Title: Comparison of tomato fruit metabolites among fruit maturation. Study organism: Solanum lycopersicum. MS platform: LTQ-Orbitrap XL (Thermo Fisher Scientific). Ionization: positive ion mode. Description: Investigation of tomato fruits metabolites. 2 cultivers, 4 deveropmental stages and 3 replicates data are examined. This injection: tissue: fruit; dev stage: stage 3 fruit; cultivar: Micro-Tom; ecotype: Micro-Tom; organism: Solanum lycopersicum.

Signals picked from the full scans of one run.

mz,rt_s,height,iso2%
474.182,1242,9.5e4,-
755.427,1242,9.4e4,-
577.478,1242,9.4e4,-
680.031,1242,9.1e4,-
189.745,1242,8.9e4,-
189.730,1242,8.9e4,-
189.756,1242,8.8e4,-
189.717,1242,8.0e4,-
146.053,1242,8.0e4,-
189.703,1242,7.9e4,-
189.719,1242,7.8e4,-
866.716,1242,7.7e4,-
189.697,1242,7.6e4,-
189.767,1242,7.5e4,-
189.714,1242,7.5e4,-
189.709,1242,7.1e4,-
1271.946,1242,7.0e4,-
189.753,1242,7.0e4,-
189.722,1242,6.8e4,-
189.761,1242,6.7e4,-
346.955,1242,6.7e4,-
189.772,1242,6.3e4,-
189.692,1242,6.1e4,-
189.700,1242,5.9e4,-
189.695,1242,5.8e4,-
189.686,1242,5.8e4,-
198.851,1242,5.8e4,-
189.684,1242,5.8e4,-
189.781,1242,5.7e4,-
189.786,1242,5.6e4,-
198.831,1242,5.6e4,-
189.689,1242,5.6e4,-
189.789,1242,5.5e4,-
189.794,1242,5.5e4,-
189.778,1242,5.4e4,-
795.364,1242,5.3e4,-
189.792,1242,4.9e4,-
189.681,1242,4.4e4,-
407.733,1243,4.0e5,-
865.378,1243,3.7e5,-
869.065,1243,3.5e5,-
115.039,1243,2.2e5,-
685.769,1243,1.8e5,-
611.287,1243,1.5e5,-
574.374,1243,1.2e5,-
327.356,1243,1.1e5,-
669.794,1243,1.1e5,-
577.460,1243,1.0e5,-
317.778,1243,8.1e4,-
577.520,1243,7.3e4,-
456.949,1243,6.9e4,-
702.330,1243,6.9e4,-
203.866,1243,6.6e4,-
524.278,1243,6.3e4,-
592.349,1243,6.2e4,-
577.538,1243,6.1e4,-
223.060,1243,6.0e4,-
421.134,1243,5.9e4,-
687.272,1243,5.8e4,-
108.502,1243,5.8e4,-
189.711,1243,5.5e4,-
189.769,1243,5.4e4,-
853.083,1244,3.0e5,-
1271.360,1244,2.5e5,-
289.092,1244,9.7e4,-
577.510,1244,8.8e4,-
1043.034,1244,8.0e4,-
967.187,1244,6.3e4,-
652.426,1244,5.7e4,-
577.580,1244,4.7e4,-
1272.187,1244,4.2e4,-
657.328,1246,1.0e5,-
864.382,1246,8.3e4,-
556.285,1246,6.9e4,-
804.061,1246,6.6e4,-
814.347,1246,5.3e4,-
432.199,1246,4.5e4,-
474.256,1247,3.0e5,-
865.044,1247,2.7e5,-
1271.665,1247,2.7e5,-
592.384,1247,2.6e5,-
814.489,1247,2.5e5,-
868.730,1247,2.4e5,-
1034.553,1247,2.0e5,33
644.295,1247,1.7e5,-
297.106,1247,1.5e5,-
663.769,1247,1.5e5,-
658.792,1247,1.3e5,-
577.494,1247,1.2e5,-
554.767,1247,1.1e5,-
414.337,1247,1.0e5,-
1270.394,1247,7.2e4,-
1030.522,1247,7.0e4,-
295.109,1247,6.8e4,-
271.081,1247,6.6e4,-
661.768,1247,6.6e4,-
494.738,1247,5.5e4,-
754.439,1247,5.2e4,-
457.129,1247,5.1e4,-
457.167,1247,4.8e4,-
109.028,1247,4.1e4,-
865.713,1249,3.8e5,-
1160.578,1249,3.4e5,-
646.798,1249,3.3e5,-
814.423,1249,2.6e5,-
814.499,1249,2.2e5,-
578.405,1249,2.2e5,-
855.392,1249,2.2e5,-
645.545,1249,2.1e5,-
862.731,1249,1.1e5,-
888.495,1249,1.1e5,-
577.427,1249,8.3e4,-
686.770,1249,8.0e4,-
860.390,1249,7.8e4,-
133.050,1249,6.5e4,-
959.698,1249,6.4e4,-
716.833,1249,6.3e4,-
814.373,1249,6.3e4,-
774.389,1249,6.3e4,-
860.724,1249,5.7e4,-
856.731,1249,5.6e4,-
555.784,1250,2.5e5,-
1279.121,1250,2.0e5,-
442.848,1250,1.5e5,-
756.453,1250,1.4e5,-
814.399,1250,9.8e4,-
444.751,1250,9.8e4,-
525.778,1250,9.7e4,-
637.311,1250,9.0e4,-
474.757,1250,8.4e4,-
161.080,1250,7.6e4,-
814.539,1250,7.4e4,-
198.079,1250,7.0e4,-
206.045,1250,4.2e4,-
677.783,1252,2.9e5,-
869.399,1252,2.3e5,-
654.785,1252,1.7e5,-
489.762,1252,9.8e4,-
378.730,1252,9.0e4,-
189.742,1252,8.6e4,-
116.728,1252,8.0e4,-
661.265,1252,7.1e4,-
644.790,1252,6.9e4,-
862.061,1252,5.8e4,-
1048.533,1252,5.0e4,-
668.294,1252,4.9e4,-
880.329,1252,4.8e4,-
295.111,1252,4.7e4,-
581.236,1252,4.5e4,-
852.868,1253,3.4e5,-
273.076,1253,1.9e5,-
645.295,1253,1.7e5,-
431.530,1253,1.7e5,-
646.046,1253,1.2e5,-
1443.320,1253,9.7e4,-
327.376,1253,8.9e4,-
856.396,1253,8.1e4,-
1443.652,1253,7.9e4,-
457.131,1253,5.9e4,-
536.769,1253,5.6e4,-
1124.548,1253,4.7e4,-
161.206,1253,4.3e4,-
436.856,1254,3.9e5,-
670.788,1254,1.9e5,-
647.786,1254,1.5e5,-
861.381,1254,1.3e5,-
686.271,1254,1.2e5,-
1169.582,1254,9.0e4,-
443.182,1254,7.3e4,-
577.502,1254,4.7e4,-
442.180,1256,3.9e5,-
1037.421,1256,1.3e5,-
163.039,1256,1.3e5,-
1037.756,1256,1.2e5,-
1442.984,1256,1.1e5,-
577.569,1256,1.0e5,-
526.280,1256,8.0e4,-
577.618,1256,6.7e4,-
667.792,1256,6.6e4,-
664.269,1256,6.2e4,-
1068.559,1257,1.8e5,20
355.102,1257,1.2e5,-
1027.770,1257,8.0e4,-
1038.090,1257,6.9e4,-
614.557,1257,5.9e4,-
949.261,1259,2.1e5,-
692.312,1259,1.5e5,-
920.326,1259,1.2e5,-
608.898,1259,9.3e4,-
915.853,1259,8.1e4,-
100.265,1259,5.5e4,-
1160.447,1259,5.5e4,-
905.849,1259,5.3e4,-
100.321,1259,4.2e4,-
163.039,1260,2.1e5,-
543.296,1260,1.9e5,-
612.411,1260,1.7e5,-
1050.288,1260,1.2e5,-
534.161,1260,8.5e4,-
1033.261,1260,6.1e4,-
450.358,1260,5.9e4,-
834.909,1260,4.8e4,-
801.360,1260,4.2e4,-
616.051,1261,4.3e4,-
1032.538,1263,6.5e4,-
571.794,1263,4.3e4,-
668.400,1264,8.3e4,-
102.056,1267,1.5e5,-
610.395,1267,8.5e4,-
542.288,1267,5.0e4,-
1277.597,1267,4.7e4,-
113.132,1267,4.4e4,-
534.248,1269,1.0e5,-
666.385,1271,3.8e5,-
1284.586,1271,2.5e5,23
1240.596,1271,1.7e5,22
549.296,1271,1.5e5,-
624.411,1271,1.4e5,-
539.775,1271,9.2e4,-
620.802,1271,8.6e4,-
1080.559,1271,6.8e4,32
561.770,1271,6.5e4,-
427.145,1271,4.4e4,-
480.744,1271,4.2e4,-
388.175,1272,2.7e5,-
567.255,1272,1.1e5,-
387.498,1272,4.6e4,-
102.056,1274,3.6e5,-
143.034,1274,6.9e4,-
841.351,1275,3.6e5,14
857.346,1275,6.1e4,-
839.335,1277,5.3e4,-
550.228,1278,1.5e5,-
638.320,1278,4.5e4,-
973.755,1278,4.3e4,-
968.506,1280,6.5e4,-
124.015,1280,4.7e4,-
327.354,1284,4.2e4,-
563.294,1285,1.8e5,-
554.288,1285,4.7e4,-
327.361,1285,4.3e4,-
634.395,1286,1.1e5,-
490.353,1286,5.7e4,-
1108.554,1287,1.0e5,-
616.340,1287,7.4e4,-
479.236,1287,4.7e4,-
918.593,1289,1.7e5,-
918.367,1289,9.2e4,-
198.848,1289,8.0e4,-
918.353,1289,6.9e4,-
919.609,1289,5.7e4,-
189.744,1289,5.6e4,-
189.730,1289,5.1e4,-
189.737,1289,4.9e4,-
577.556,1289,4.8e4,-
166.086,1289,4.7e4,-
918.179,1289,4.5e4,-
918.777,1289,4.5e4,-
1020.298,1289,4.5e4,-
918.275,1289,4.4e4,-
918.824,1289,4.3e4,-
189.719,1289,4.2e4,-
577.704,1289,4.2e4,-
297.704,1290,2.8e5,-
487.166,1290,2.7e5,-
459.756,1290,2.6e5,-
918.567,1290,2.3e5,22
918.435,1290,2.3e5,12
486.212,1290,2.2e5,-
319.489,1290,2.1e5,-
289.092,1290,2.0e5,-
918.582,1290,1.8e5,-
271.081,1290,1.6e5,-
919.436,1290,1.1e5,-
198.849,1290,8.4e4,-
577.506,1290,7.1e4,-
314.163,1290,6.8e4,-
204.087,1290,5.5e4,-
577.495,1290,5.1e4,-
918.260,1290,4.8e4,-
390.709,1290,4.6e4,-
919.008,1291,2.7e5,-
470.747,1291,2.6e5,-
229.878,1291,9.4e4,-
102.391,1291,8.6e4,-
811.919,1291,8.1e4,-
148.600,1291,7.4e4,-
571.292,1291,5.7e4,-
509.719,1291,5.2e4,-
570.283,1292,2.3e5,-
229.627,1292,2.1e5,-
481.739,1292,2.1e5,-
594.383,1292,2.0e5,-
501.733,1292,1.5e5,-
198.852,1292,8.9e4,-
577.616,1292,6.6e4,-
189.734,1292,6.1e4,-
577.592,1292,6.1e4,-
189.741,1292,6.0e4,-
577.652,1292,6.0e4,-
504.332,1292,5.8e4,-
494.738,1292,5.8e4,-
189.727,1292,5.7e4,-
684.396,1292,5.7e4,-
577.525,1292,5.5e4,-
189.723,1292,5.3e4,-
189.748,1292,5.2e4,-
325.093,1292,4.8e4,-
919.644,1292,4.4e4,-
189.716,1292,4.3e4,-
1152.679,1292,4.2e4,-
577.419,1292,4.1e4,-
666.385,1294,2.2e5,-
478.734,1294,1.2e5,-
471.735,1294,7.5e4,-
493.744,1294,7.5e4,-
488.169,1294,4.2e4,-
918.453,1295,2.4e5,27
919.553,1295,1.7e5,-
579.289,1295,1.4e5,-
594.422,1295,1.2e5,-
327.375,1295,6.0e4,-
920.013,1295,5.1e4,-
594.354,1295,5.0e4,-
896.464,1296,2.5e5,13
643.312,1296,1.7e5,-
812.443,1296,1.3e5,-
784.448,1296,1.3e5,-
594.375,1296,1.2e5,-
629.315,1296,8.5e4,-
198.854,1296,6.3e4,-
918.622,1297,7.4e4,-
650.390,1298,4.0e5,-
562.286,1298,2.1e5,-
465.139,1298,8.0e4,-
303.086,1298,7.1e4,-
1106.538,1300,1.1e5,-
488.337,1300,6.0e4,-
597.181,1300,4.7e4,-
918.384,1300,4.3e4,-
919.250,1301,2.1e5,14
474.233,1302,1.3e5,-
439.196,1302,1.1e5,-
891.495,1302,7.9e4,-
918.440,1302,7.3e4,-
976.511,1302,4.5e4,-
682.839,1304,7.3e4,-
729.442,1304,5.7e4,-
482.286,1304,4.9e4,-
448.342,1306,3.5e5,-
452.749,1306,8.5e4,-
533.775,1306,4.8e4,-
198.855,1306,4.4e4,-
1050.548,1307,2.3e5,29
1066.543,1307,1.9e5,16
677.282,1307,8.1e4,-
842.490,1309,4.7e4,-
658.336,1309,4.6e4,-
951.480,1310,8.7e4,-
601.254,1310,6.5e4,-
750.318,1313,6.6e4,-
498.254,1313,4.4e4,-
1126.564,1315,1.9e5,20
508.363,1315,1.8e5,-
201.008,1315,1.8e5,-
490.353,1315,1.2e5,-
482.759,1315,1.0e5,-
550.228,1317,9.2e4,-
388.175,1317,4.5e4,-
607.320,1320,5.2e4,-
562.286,1322,3.9e5,-
1106.538,1322,2.7e5,21
488.337,1322,9.2e4,-
464.249,1322,6.3e4,-
103.112,1322,5.2e4,-
163.133,1322,4.2e4,-
371.316,1324,5.3e4,-
639.328,1325,4.8e4,-
784.448,1327,3.6e5,11
332.279,1327,8.2e4,-
622.395,1327,7.4e4,-
622.307,1327,4.9e4,-
578.299,1329,3.8e5,-
967.308,1329,2.5e5,17
1138.564,1329,1.5e5,19
468.270,1329,1.3e5,-
526.293,1329,9.3e4,-
1240.596,1329,7.4e4,-
459.222,1329,5.6e4,-
574.374,1331,1.8e5,-
1030.522,1331,1.7e5,13
524.278,1331,1.2e5,-
1100.585,1331,6.2e4,-
687.320,1332,1.2e5,-
592.224,1332,8.2e4,-
900.459,1332,6.3e4,-
1083.559,1332,4.4e4,-
933.266,1334,1.7e5,-
756.453,1334,1.5e5,13
374.160,1334,6.3e4,-
